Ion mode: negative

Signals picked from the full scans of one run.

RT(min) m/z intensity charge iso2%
17.19 391.123 4.6e3 - -
17.19 820.290 2.4e3 1 -
17.19 329.088 2.1e3 - -
17.19 543.105 1.4e3 - -
17.32 390.177 2.8e3 1 -
17.32 1099.686 2.4e3 - -
17.32 255.051 1.5e3 - -
17.36 1135.663 2.3e3 - -
17.36 592.051 1.8e3 - -
17.36 278.918 1.3e3 - -
17.40 307.140 1.0e4 1 -
17.40 436.219 6.0e3 1 -
17.40 353.146 2.8e3 - -
17.40 375.128 2.6e3 - -
17.40 527.110 1.5e3 - -
17.45 162.954 2.4e3 - -
17.49 395.192 6.6e3 1 -
17.49 405.177 3.0e3 - -
17.49 180.973 1.4e3 - -
17.49 349.187 1.4e3 - -
17.53 460.914 2.5e3 - -
17.53 299.077 2.3e3 - -
17.53 949.248 1.8e3 - -
17.57 304.113 1.4e3 - -
17.61 241.108 3.1e3 - -
17.61 416.204 3.1e3 - -
17.61 475.146 1.6e3 - -
17.65 221.963 1.5e3 - -
17.69 491.141 7.9e3 1 -
17.69 387.130 4.8e3 - -
17.69 556.089 3.0e3 - -
17.74 403.125 2.3e3 - -
17.74 357.119 2.2e3 - -
17.74 409.172 2.1e3 - -
17.74 537.199 2.0e3 - -
17.74 559.129 1.9e3 - -
17.74 583.205 1.3e3 - -
17.78 447.188 4.4e3 1 -
17.78 293.124 3.4e3 - -
17.78 570.069 2.6e3 - -
17.78 464.908 1.6e3 - -
17.82 401.109 7.6e3 - -
17.82 355.104 2.7e3 - -
17.82 222.956 2.5e3 - -
17.82 585.205 2.4e3 - -
17.82 478.061 1.9e3 - -
17.82 728.274 1.3e3 - -
17.88 425.167 9.2e3 1 -
17.88 207.060 2.5e3 - -
17.88 593.246 2.2e3 1 -
17.88 493.154 1.7e3 - -
17.92 348.920 4.2e3 - -
17.92 484.078 1.9e3 1 -
17.92 301.093 1.5e3 - -
17.92 673.221 1.4e3 - -
17.92 322.123 1.3e3 - -
18.00 436.219 1.2e4 1 -
18.00 477.162 2.5e3 - -
18.00 504.207 1.8e3 - -
18.00 547.060 1.6e3 - -
18.00 326.097 1.5e3 - -
18.04 433.136 8.6e3 1 -
18.04 501.123 1.9e3 - -
18.04 607.100 1.3e3 - -
18.04 310.931 1.3e3 - -
18.04 384.079 1.3e3 - -
18.08 160.957 3.5e3 - -
18.08 389.182 2.7e3 - -
18.08 389.146 1.3e3 - -
18.13 402.113 1.4e3 - -
18.21 661.405 2.1e3 - -
18.21 449.203 2.0e3 - -
18.21 563.074 1.3e3 - -
18.21 457.193 1.3e3 - -
18.26 343.104 1.4e4 1 -
18.26 325.093 8.5e3 - -
18.26 411.091 2.4e3 - -
18.26 248.961 1.8e3 - -
18.26 161.046 1.3e3 - -
18.26 333.119 1.2e3 - -
18.30 820.290 9.0e3 1 -
18.30 291.135 2.3e3 - -
18.30 888.278 1.5e3 - -
18.34 545.063 2.4e3 1 -
18.38 593.246 3.3e3 - -
18.38 1148.700 2.1e3 - -
18.38 674.204 1.4e3 1 -
18.42 393.081 4.4e3 1 -
18.42 425.167 4.0e3 - -
18.42 351.130 1.7e3 - -
18.42 367.151 1.6e3 - -
18.42 579.194 1.5e3 - -
18.42 405.177 1.2e3 - -
18.47 549.220 1.0e4 1 -
18.47 263.140 4.7e3 - -
18.47 447.151 4.2e3 - -
18.47 483.110 3.7e3 1 69
18.47 617.207 1.8e3 - -
18.47 299.117 1.7e3 - -
18.47 681.298 1.5e3 - -
